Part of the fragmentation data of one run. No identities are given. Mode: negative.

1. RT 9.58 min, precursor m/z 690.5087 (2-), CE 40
(140.0106,5),(227.2017,4),(255.2331,100),(690.5094,41)

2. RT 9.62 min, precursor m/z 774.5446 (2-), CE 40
(140.0103,12),(164.3012,5),(241.2285,6),(327.2338,19),(329.2480,14),(355.2651,41),(436.2825,6),(774.5457,100),(1075.5089,6),(1107.9895,8)

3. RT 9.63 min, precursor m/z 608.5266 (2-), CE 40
(265.2536,11),(271.8849,12),(308.2953,18),(343.5019,14),(542.6168,13),(562.5204,100),(761.4384,14),(1006.7876,13),(1007.0832,15)

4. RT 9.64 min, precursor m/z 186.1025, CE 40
(97.9295,2),(99.9240,4),(102.9137,2),(116.9943,4),(134.8634,2),(145.0756,3),(158.8918,2),(166.9920,3),(170.0713,18),(186.1028,100)

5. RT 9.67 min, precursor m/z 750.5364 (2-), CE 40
(152.9940,7),(255.2324,14),(256.2359,9),(283.2640,18),(284.2678,15),(301.2171,6),(302.2195,7),(329.2496,8),(330.2524,10),(750.5377,100)

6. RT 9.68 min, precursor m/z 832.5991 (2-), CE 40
(279.2332,12),(280.2363,11),(281.2475,20),(282.2505,17),(283.2619,10),(284.2672,6),(307.2635,10),(308.2671,9),(771.5740,6),(772.5786,100)

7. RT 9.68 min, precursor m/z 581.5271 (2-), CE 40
(130.7596,51),(197.3853,47),(209.4693,50),(299.6897,55),(535.5209,100)

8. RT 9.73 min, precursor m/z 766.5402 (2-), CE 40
(140.0107,10),(259.2434,5),(283.2639,74),(303.2325,98),(305.2495,6),(480.3081,8),(744.0381,5),(766.5408,100),(1004.0370,4),(1405.9434,4)

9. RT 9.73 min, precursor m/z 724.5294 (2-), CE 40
(113.8704,5),(115.9189,6),(140.0102,8),(196.0364,8),(279.2323,96),(305.2488,75),(350.4197,6),(462.2969,8),(724.5292,100),(1337.0946,5)

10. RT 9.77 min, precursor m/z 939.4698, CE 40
(69.9656,9),(78.9575,100),(196.0373,22),(270.9662,8),(283.2630,11),(537.2289,12),(539.2444,19),(555.2410,11),(583.2344,49),(847.4622,14)

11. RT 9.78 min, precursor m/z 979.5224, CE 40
(89.9243,11),(90.9223,46),(90.9319,97),(91.9298,100),(93.9454,17),(107.9248,30),(109.9407,16),(149.9356,99),(192.9285,21),(193.9261,62)

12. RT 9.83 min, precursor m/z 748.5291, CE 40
(59.0122,10),(78.9574,31),(247.1162,5),(279.7531,5),(285.2578,17),(301.2177,11),(329.2494,100),(436.2838,19),(643.9984,6),(748.5326,35)

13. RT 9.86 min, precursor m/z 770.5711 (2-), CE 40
(279.2325,100),(283.2640,40),(508.3410,5),(770.5723,61)

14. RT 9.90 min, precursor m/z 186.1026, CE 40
(97.9296,3),(99.9245,3),(113.9245,3),(115.9194,3),(116.9942,4),(142.8972,3),(145.0759,6),(166.9919,5),(170.0714,19),(186.1029,100)

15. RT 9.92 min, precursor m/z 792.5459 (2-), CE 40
(140.0106,8),(255.2332,17),(269.2484,15),(283.2656,30),(284.2694,24),(327.2338,19),(328.2362,27),(329.2426,22),(732.5545,26),(792.5487,100)

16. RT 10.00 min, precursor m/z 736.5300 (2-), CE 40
(140.0106,8),(196.0369,8),(253.2527,6),(259.2420,6),(303.2328,100),(432.2887,8),(450.2987,17),(736.5305,88),(1421.6816,4)

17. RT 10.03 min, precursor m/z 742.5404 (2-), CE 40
(279.2323,4),(281.2481,100),(742.5411,47)

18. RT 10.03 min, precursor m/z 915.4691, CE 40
(78.9575,100),(155.9016,6),(196.0377,13),(283.2636,11),(288.9764,9),(539.2432,16),(555.2371,12),(583.2312,35),(603.2042,12),(823.4571,19)

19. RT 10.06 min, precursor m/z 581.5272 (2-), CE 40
(96.5941,87),(126.6146,40),(155.5180,34),(427.7011,37),(490.5797,36),(535.5252,100),(634.0417,40),(741.1793,39),(838.8834,39),(1073.4185,48)

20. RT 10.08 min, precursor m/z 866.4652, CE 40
(78.9574,100),(99.9242,33),(115.9196,13),(152.9950,15),(179.8915,29),(196.8940,42),(283.2639,23),(806.4219,20),(848.4663,15),(866.4631,70)

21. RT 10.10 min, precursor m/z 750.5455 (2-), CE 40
(159.4725,6),(257.2267,7),(301.2167,40),(305.2477,22),(466.3294,14),(478.8939,6),(546.7361,5),(625.3387,6),(674.1511,6),(750.5446,100)

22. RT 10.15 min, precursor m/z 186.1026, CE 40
(105.1455,3),(116.9944,5),(135.0758,2),(145.0760,6),(170.0717,23),(186.1028,100)

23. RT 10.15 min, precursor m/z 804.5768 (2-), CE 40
(255.2328,40),(281.2478,96),(283.2641,4),(327.2345,10),(660.2410,4),(744.5562,100),(1150.1976,5),(1213.7560,4),(1292.4200,4),(1305.8051,5)

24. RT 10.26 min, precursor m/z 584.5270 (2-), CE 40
(108.2241,17),(108.9298,16),(177.8687,17),(199.8307,16),(280.2635,26),(293.4236,16),(293.5283,17),(432.9969,18),(538.5204,100),(579.5492,19)

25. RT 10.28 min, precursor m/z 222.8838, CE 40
(92.9943,64),(98.9475,100),(100.9447,96),(116.9941,68),(128.9945,17),(154.9915,54),(158.9870,27),(182.9870,78),(191.8574,12),(202.9936,52)

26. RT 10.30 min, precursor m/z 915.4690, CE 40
(78.9575,100),(194.0224,7),(196.0368,12),(270.9670,8),(283.2638,15),(539.2410,17),(555.2394,10),(583.2331,39),(603.2015,15),(823.4602,19)

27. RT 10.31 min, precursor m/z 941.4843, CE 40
(78.9574,100),(140.0109,9),(196.0380,15),(252.9542,8),(283.2652,15),(539.2441,13),(555.2437,11),(583.2355,30),(784.2383,7),(849.4767,23)

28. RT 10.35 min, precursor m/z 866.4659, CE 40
(78.9574,100),(99.9241,21),(115.9193,20),(139.9897,14),(179.8914,24),(196.8946,42),(283.2632,22),(314.2797,15),(848.4688,26),(866.4698,63)

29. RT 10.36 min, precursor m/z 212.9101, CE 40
(68.9942,5),(116.9947,4),(118.9228,100),(164.9959,5),(192.9900,10),(212.9102,26)

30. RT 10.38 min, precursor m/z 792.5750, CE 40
(78.9575,19),(140.0105,8),(196.0375,4),(255.2327,8),(283.2640,56),(303.2329,7),(329.2491,100),(480.3100,9),(732.5566,5)

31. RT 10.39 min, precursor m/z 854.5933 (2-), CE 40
(168.0423,5),(259.2430,4),(283.2642,37),(303.2323,49),(508.3416,5),(794.5724,100)

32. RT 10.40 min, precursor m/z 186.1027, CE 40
(69.9075,2),(92.9942,2),(99.9242,10),(115.9193,14),(116.9941,3),(127.8883,4),(145.0756,5),(166.9921,3),(170.0715,16),(186.1028,100)

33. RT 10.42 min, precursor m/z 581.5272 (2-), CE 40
(128.2636,72),(244.2855,72),(406.9698,86),(535.5206,100),(609.9640,72),(682.4503,74),(714.1598,72),(873.3737,95),(1020.3395,91),(1049.4216,78)

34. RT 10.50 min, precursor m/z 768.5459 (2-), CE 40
(140.0103,7),(281.2486,13),(283.2639,24),(284.2679,28),(285.2697,9),(303.2327,26),(304.2361,37),(305.2388,18),(307.2643,35),(768.5495,100)

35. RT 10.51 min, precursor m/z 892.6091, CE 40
(78.9575,100),(196.0372,11),(283.2421,12),(297.2805,44),(327.2345,61),(522.3567,11),(540.2531,12),(584.2397,11),(800.4554,19),(832.5912,45)

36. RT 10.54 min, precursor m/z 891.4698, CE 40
(78.9575,100),(187.8924,7),(194.0209,7),(196.0364,11),(252.9550,6),(283.2633,7),(539.2433,16),(579.2019,15),(583.2336,39),(799.4562,26)

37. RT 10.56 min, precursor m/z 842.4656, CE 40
(78.9575,97),(99.9242,20),(115.9189,18),(179.8911,27),(196.8945,25),(279.2329,38),(283.2640,24),(497.0751,11),(782.4276,26),(842.4656,100)

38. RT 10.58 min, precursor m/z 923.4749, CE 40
(78.9574,100),(170.8885,9),(187.8911,14),(519.2181,8),(521.2328,12),(523.2472,20),(539.2412,22),(567.2375,46),(689.3359,8),(831.4635,22)

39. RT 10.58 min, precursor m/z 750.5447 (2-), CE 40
(196.0376,4),(331.2645,100),(436.2830,10),(750.5461,79)

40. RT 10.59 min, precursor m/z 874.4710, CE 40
(78.9575,100),(99.9243,32),(115.9194,19),(141.9588,13),(179.8914,24),(196.8947,47),(267.2704,23),(530.2366,20),(814.4332,13),(874.4763,38)

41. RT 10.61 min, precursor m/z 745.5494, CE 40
(78.9574,26),(279.2334,49),(280.2365,100),(281.2396,62),(282.2425,17),(283.2645,22),(284.2676,34),(285.2719,18),(468.4937,9),(745.5519,52)

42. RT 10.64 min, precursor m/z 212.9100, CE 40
(68.9941,5),(116.9943,7),(118.9228,100),(152.9949,5),(164.9969,5),(173.0011,5),(192.9906,15),(212.9105,27)

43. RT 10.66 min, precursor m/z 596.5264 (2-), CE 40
(93.4761,9),(192.9366,9),(197.3400,8),(251.2399,8),(294.2802,34),(330.9225,9),(485.2276,9),(508.5463,8),(550.5208,100),(763.6147,9)

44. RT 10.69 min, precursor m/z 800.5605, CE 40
(78.9575,38),(140.0104,13),(283.2425,28),(327.2340,100),(386.6964,10),(437.1996,9),(490.3305,16),(516.6521,10),(584.7009,9),(800.5664,31)

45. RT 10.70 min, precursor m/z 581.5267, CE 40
(61.8522,86),(76.9098,81),(81.8083,77),(278.9946,77),(427.0638,100)

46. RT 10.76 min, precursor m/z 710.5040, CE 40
(99.9243,5),(115.9193,100),(116.9267,4),(158.9745,26),(191.8557,5),(324.2655,4)

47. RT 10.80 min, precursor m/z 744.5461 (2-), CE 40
(140.0105,5),(196.0373,4),(279.2325,58),(280.2357,71),(281.2379,32),(283.2646,22),(284.2678,28),(285.2710,15),(744.5483,100),(971.6494,4)

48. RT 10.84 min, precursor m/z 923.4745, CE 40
(78.9575,100),(139.9068,9),(187.8917,10),(464.3121,12),(465.3151,9),(521.2315,15),(523.2471,22),(539.2427,31),(567.2379,65),(831.4638,22)

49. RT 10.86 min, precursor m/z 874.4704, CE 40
(78.9574,100),(99.9243,29),(115.9192,14),(179.8911,35),(196.8942,42),(267.2693,14),(530.2343,24),(814.4309,14),(856.4596,19),(874.4698,48)

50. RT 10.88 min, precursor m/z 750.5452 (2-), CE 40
(140.0105,6),(142.4645,4),(299.6913,5),(303.2329,20),(331.2644,100),(371.9295,5),(436.2832,14),(652.1722,5),(750.5455,94),(949.8717,5)

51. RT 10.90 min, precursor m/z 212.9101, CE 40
(68.9940,6),(112.9842,5),(118.9228,100),(144.9895,4),(164.9954,5),(192.9901,12),(212.9104,25)

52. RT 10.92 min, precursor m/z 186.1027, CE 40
(61.9868,4),(99.9243,14),(100.9447,4),(115.9193,20),(116.9944,3),(127.8880,5),(145.0759,5),(166.9912,4),(170.0714,21),(186.1028,100)

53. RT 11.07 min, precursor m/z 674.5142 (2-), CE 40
(255.2330,100),(436.2849,5),(674.5141,40)

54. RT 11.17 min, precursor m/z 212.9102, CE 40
(68.9941,4),(112.9841,5),(118.9229,100),(192.9900,9),(212.9104,24)

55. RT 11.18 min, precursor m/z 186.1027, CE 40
(92.9941,4),(99.9243,22),(115.9193,22),(116.9943,5),(127.8883,5),(142.8971,4),(145.0761,5),(158.8916,4),(170.0716,17),(186.1028,100)

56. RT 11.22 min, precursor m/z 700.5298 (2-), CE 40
(140.0101,5),(255.2330,94),(281.2481,100),(436.2848,5),(462.2980,7),(700.5298,89)

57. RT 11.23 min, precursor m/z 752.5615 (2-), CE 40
(140.0105,6),(331.2647,100),(420.2909,8),(438.2994,14),(752.5610,81)

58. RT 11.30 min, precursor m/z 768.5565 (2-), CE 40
(140.0100,7),(279.2313,5),(283.2640,53),(305.2481,100),(309.2797,11),(480.3104,6),(768.5558,90)

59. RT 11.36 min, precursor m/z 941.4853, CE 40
(78.9575,100),(196.0373,11),(283.2642,21),(481.3138,14),(537.2242,10),(539.2421,19),(555.2369,11),(583.2359,54),(629.2213,12),(849.4816,18)

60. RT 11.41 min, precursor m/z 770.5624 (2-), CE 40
(279.2325,6),(283.2631,22),(284.2663,26),(285.2711,15),(305.2487,48),(306.2522,55),(307.2546,25),(541.2325,5),(770.5649,100),(1203.7059,5)

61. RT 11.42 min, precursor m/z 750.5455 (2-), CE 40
(140.0099,8),(163.0152,5),(196.0359,7),(259.2422,5),(303.2322,99),(446.3043,7),(464.3132,17),(750.5455,100)

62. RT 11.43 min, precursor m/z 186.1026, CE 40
(61.9867,3),(99.9242,11),(100.9247,2),(115.9193,22),(116.9945,2),(127.8879,4),(145.0756,5),(166.9917,3),(170.0714,18),(186.1028,100)

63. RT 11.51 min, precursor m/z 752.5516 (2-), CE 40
(140.0104,8),(196.0363,3),(303.2322,33),(304.2362,43),(305.2393,18),(447.3097,5),(465.3171,9),(466.3195,6),(752.5526,100),(1200.9231,3)

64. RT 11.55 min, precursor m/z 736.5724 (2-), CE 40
(122.9978,7),(124.0061,32),(125.9613,10),(136.0061,4),(206.0485,5),(292.5001,2),(509.0260,3),(714.3491,3),(736.5717,100),(742.5969,2)

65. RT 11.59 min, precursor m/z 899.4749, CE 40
(78.9575,100),(139.9067,11),(187.8923,9),(464.3141,14),(465.3215,9),(521.2361,9),(523.2473,18),(539.2428,27),(567.2366,58),(807.4693,19)

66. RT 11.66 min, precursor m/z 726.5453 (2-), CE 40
(279.2328,28),(281.2478,100),(462.2986,11),(726.5463,72),(1128.2683,5),(1427.8901,5)

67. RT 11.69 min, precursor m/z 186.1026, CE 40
(85.9049,2),(97.9299,3),(99.9242,9),(114.9325,2),(115.9193,7),(116.9942,4),(142.8966,2),(145.0759,3),(170.0714,23),(186.1028,100)

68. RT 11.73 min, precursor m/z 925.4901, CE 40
(78.9575,100),(139.9070,11),(155.9017,12),(187.8923,12),(521.2373,10),(523.2480,17),(539.2430,25),(567.2394,57),(750.7422,10),(833.4838,19)

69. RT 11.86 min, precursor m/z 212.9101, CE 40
(68.9941,4),(116.9944,5),(118.9228,100),(144.9893,5),(164.9960,5),(192.9901,13),(212.9101,21)

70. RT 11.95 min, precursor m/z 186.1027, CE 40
(92.9945,3),(99.9244,12),(115.9196,11),(116.9945,4),(127.8877,6),(142.8968,3),(145.0759,5),(158.8917,3),(170.0712,22),(186.1028,100)

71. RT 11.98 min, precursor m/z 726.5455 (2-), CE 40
(279.2325,100),(281.2490,10),(307.2647,11),(464.3152,7),(726.5461,62)

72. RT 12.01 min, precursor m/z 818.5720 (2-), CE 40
(140.0105,6),(279.2330,8),(280.2379,8),(283.2430,13),(311.2956,58),(327.2329,56),(508.3445,7),(758.5961,18),(818.5707,100),(1190.2339,5)

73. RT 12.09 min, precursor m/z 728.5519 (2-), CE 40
(140.0105,6),(196.0364,4),(279.2327,52),(280.2361,67),(281.2393,37),(447.3103,3),(465.3171,6),(466.3210,6),(559.8407,3),(728.5529,100)

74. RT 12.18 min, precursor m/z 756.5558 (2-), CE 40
(279.2327,100),(297.2796,33),(494.3314,4),(756.5559,56)

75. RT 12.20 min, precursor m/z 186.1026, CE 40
(99.9241,5),(111.8932,3),(115.9192,7),(116.9942,5),(127.8880,3),(145.0755,5),(158.8917,3),(166.9915,3),(170.0711,19),(186.1027,100)

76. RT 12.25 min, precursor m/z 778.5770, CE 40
(78.9574,23),(251.1185,6),(255.2344,6),(315.8502,6),(329.2488,100),(371.3202,6),(466.3276,14),(531.4852,7),(724.9203,6),(778.5730,40)

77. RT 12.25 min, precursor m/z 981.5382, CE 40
(89.9241,14),(90.9221,51),(90.9319,95),(91.9299,100),(93.9454,13),(107.9249,32),(147.9195,12),(149.9358,100),(192.9271,18),(193.9258,75)

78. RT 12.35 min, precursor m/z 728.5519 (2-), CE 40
(196.0084,4),(262.5741,5),(279.2328,60),(280.2357,59),(281.2386,25),(307.2654,9),(465.3178,6),(564.9279,5),(598.0002,5),(728.5544,100)

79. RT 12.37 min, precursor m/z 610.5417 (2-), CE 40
(155.6180,11),(234.5813,11),(237.2225,11),(308.2958,31),(564.5369,100),(925.2454,12),(1019.8892,14),(1065.8014,12)

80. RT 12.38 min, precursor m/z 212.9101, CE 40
(68.9940,7),(112.9841,6),(116.9943,4),(118.9228,100),(164.9957,5),(173.0009,5),(192.9900,14),(212.9103,20)

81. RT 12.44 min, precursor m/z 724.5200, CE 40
(115.9193,100),(158.9740,22)

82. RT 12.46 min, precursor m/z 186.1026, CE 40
(99.9243,16),(101.9225,3),(115.9194,15),(116.9943,4),(127.8881,4),(142.8972,2),(145.0756,6),(158.8909,3),(170.0712,19),(186.1028,100)

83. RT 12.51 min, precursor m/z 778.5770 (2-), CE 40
(133.2482,3),(140.0105,8),(255.2331,13),(285.2574,6),(329.2486,73),(448.3220,6),(466.3305,15),(718.5620,11),(778.5762,100),(969.5507,4)

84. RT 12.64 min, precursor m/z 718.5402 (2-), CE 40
(140.0103,6),(255.2331,100),(283.2638,36),(718.5409,53)

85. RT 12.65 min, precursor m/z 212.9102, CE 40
(68.9941,6),(112.9847,5),(118.9228,100),(192.9898,7),(212.9104,26)

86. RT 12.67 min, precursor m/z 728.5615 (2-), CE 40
(279.2325,100),(448.3179,5),(466.3291,8),(728.5615,68)

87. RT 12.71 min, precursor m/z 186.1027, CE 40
(70.0594,2),(99.9243,19),(101.9224,3),(115.9193,17),(116.9945,3),(127.8883,3),(145.0752,3),(166.9920,4),(170.0714,18),(186.1028,100)

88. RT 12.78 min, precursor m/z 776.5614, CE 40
(62.8928,12),(78.9574,61),(140.0105,20),(301.2163,100),(329.2485,73),(380.3760,16),(444.3351,13),(776.5662,72)

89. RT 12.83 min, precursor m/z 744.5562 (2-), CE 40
(140.0104,10),(255.2328,47),(255.2559,5),(281.2481,82),(283.2636,32),(309.2798,89),(452.2787,5),(596.9967,5),(744.5542,100),(1156.5071,4)

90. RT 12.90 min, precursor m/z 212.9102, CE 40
(68.9941,5),(112.9842,6),(116.9943,4),(118.9228,100),(192.9897,8),(212.9102,24)

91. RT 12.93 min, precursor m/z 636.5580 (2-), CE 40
(115.9194,12),(128.5982,7),(220.8724,7),(235.2066,13),(261.2220,9),(293.2849,9),(310.3123,10),(336.3288,31),(590.5520,100),(772.9155,8)

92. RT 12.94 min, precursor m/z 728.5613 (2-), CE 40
(279.2326,100),(466.3282,9),(728.5620,62)

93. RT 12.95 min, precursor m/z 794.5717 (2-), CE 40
(140.0102,8),(283.2632,10),(303.2324,71),(311.2624,7),(311.2956,58),(331.2640,23),(508.3393,5),(727.1935,5),(794.5726,100),(1297.4189,6)

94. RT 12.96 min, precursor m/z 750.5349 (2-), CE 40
(115.9193,100),(116.9274,5),(158.9743,33)

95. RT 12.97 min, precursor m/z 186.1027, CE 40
(99.9243,8),(115.9194,15),(116.9943,5),(127.8883,3),(142.8967,3),(145.0758,4),(158.8918,3),(166.9919,2),(170.0716,17),(186.1029,100)

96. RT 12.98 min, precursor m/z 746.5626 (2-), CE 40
(255.2325,8),(281.2482,56),(282.2518,67),(283.2579,43),(284.2673,29),(285.2719,10),(309.2809,7),(310.2841,8),(311.2873,6),(746.5592,100)

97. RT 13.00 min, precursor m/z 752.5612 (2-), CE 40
(115.9193,17),(116.9195,9),(117.9172,4),(140.0102,5),(158.9743,5),(305.2484,100),(446.3029,4),(464.3148,8),(752.5616,77)

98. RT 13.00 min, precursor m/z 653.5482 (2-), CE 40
(108.5783,51),(115.9190,100),(204.0255,56),(313.0714,58),(315.8375,58),(356.1058,72),(561.0418,69)

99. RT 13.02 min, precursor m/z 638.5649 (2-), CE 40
(338.3341,9),(497.4330,9),(591.5599,8),(592.5595,100),(598.4934,10)

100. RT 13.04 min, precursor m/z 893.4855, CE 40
(78.9574,100),(196.0379,12),(537.2324,9),(539.2457,15),(555.2410,15),(581.2172,20),(583.2326,41),(628.5239,7),(801.4786,18),(893.4966,7)

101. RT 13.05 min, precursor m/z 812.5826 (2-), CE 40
(281.2483,32),(283.2641,45),(349.2759,100),(480.3098,6),(744.5565,35),(812.5836,67)

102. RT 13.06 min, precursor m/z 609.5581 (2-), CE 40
(214.6559,42),(297.2939,55),(414.0091,59),(461.3549,52),(563.5565,100),(577.0308,45)

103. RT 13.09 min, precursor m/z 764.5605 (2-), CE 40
(140.0101,6),(196.0371,5),(255.2328,8),(281.2835,6),(303.2325,100),(303.2678,5),(460.3202,6),(478.3306,12),(704.5597,6),(764.5620,99)

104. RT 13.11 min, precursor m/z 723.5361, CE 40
(115.9193,100),(158.9744,25)

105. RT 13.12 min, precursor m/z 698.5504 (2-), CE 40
(279.2324,100),(418.3133,4),(698.5510,32)

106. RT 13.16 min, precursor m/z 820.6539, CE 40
(78.9575,100),(80.9616,12),(168.0420,14),(255.2339,14),(303.2327,25),(311.2968,13),(329.2502,20),(337.3111,19),(357.2814,8),(760.6338,65)

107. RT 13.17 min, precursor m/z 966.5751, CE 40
(78.9573,26),(90.9222,32),(90.9319,61),(91.9299,63),(109.9403,14),(115.9193,100),(149.9358,64),(158.9741,29),(193.9256,42),(860.5542,22)

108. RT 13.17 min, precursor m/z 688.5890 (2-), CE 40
(191.2636,7),(235.2083,6),(388.3606,27),(510.5360,7),(642.5826,100),(757.7834,8),(773.3275,7)

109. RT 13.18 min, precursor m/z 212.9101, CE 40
(68.9942,5),(112.9843,4),(118.9228,100),(164.9962,5),(192.9904,9),(212.9103,24)

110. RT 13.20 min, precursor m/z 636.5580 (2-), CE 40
(101.1259,56),(115.9196,60),(133.2683,55),(150.6650,59),(248.6378,61),(333.6392,60),(590.5555,100),(1260.8411,67)

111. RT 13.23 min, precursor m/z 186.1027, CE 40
(92.9942,4),(99.9244,5),(100.9445,3),(115.9193,21),(116.9944,4),(142.8969,6),(145.0756,6),(158.8924,3),(170.0714,20),(186.1028,100)

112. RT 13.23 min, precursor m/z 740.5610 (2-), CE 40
(279.2324,100),(478.3285,7),(740.5612,53)

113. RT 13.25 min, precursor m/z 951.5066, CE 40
(78.9575,100),(155.9017,8),(187.8917,8),(492.3456,9),(493.3533,13),(549.2666,9),(551.2798,10),(567.2748,23),(595.2697,47),(859.4941,20)

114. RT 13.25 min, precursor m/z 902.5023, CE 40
(78.9574,100),(99.9243,30),(115.9193,13),(179.8910,32),(196.8940,54),(295.3005,14),(558.2667,34),(842.4625,12),(884.4903,18),(902.5015,50)

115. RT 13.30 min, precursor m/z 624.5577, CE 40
(59.0302,4),(221.7991,4),(237.2222,4),(279.2716,4),(322.3118,27),(336.3286,12),(352.3263,4),(578.5530,100)

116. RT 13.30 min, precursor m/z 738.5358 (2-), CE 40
(115.9193,100),(158.9744,35)

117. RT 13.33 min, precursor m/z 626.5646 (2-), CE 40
(87.6964,20),(88.6241,19),(247.8336,22),(278.5669,19),(301.5477,20),(350.0879,21),(452.1490,22),(580.5594,100),(589.3044,22),(991.6848,23)

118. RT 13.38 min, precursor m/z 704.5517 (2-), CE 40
(196.0370,5),(255.2331,71),(256.2365,66),(257.2396,24),(283.2647,8),(284.2676,13),(382.3531,5),(465.3211,6),(704.5535,100),(886.9637,5)

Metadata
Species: Mus musculus
MS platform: Thermo Q Exactive Plus Orbitrap
Preparation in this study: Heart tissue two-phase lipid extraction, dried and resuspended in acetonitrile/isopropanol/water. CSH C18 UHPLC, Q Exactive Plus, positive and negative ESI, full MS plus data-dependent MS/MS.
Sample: material: heart; time: 3 days post-surgery; method: negative ion mode, reversed phase C18; genotype: Fgf21 floxed control (wild type); treatment: transverse aortic constriction
Data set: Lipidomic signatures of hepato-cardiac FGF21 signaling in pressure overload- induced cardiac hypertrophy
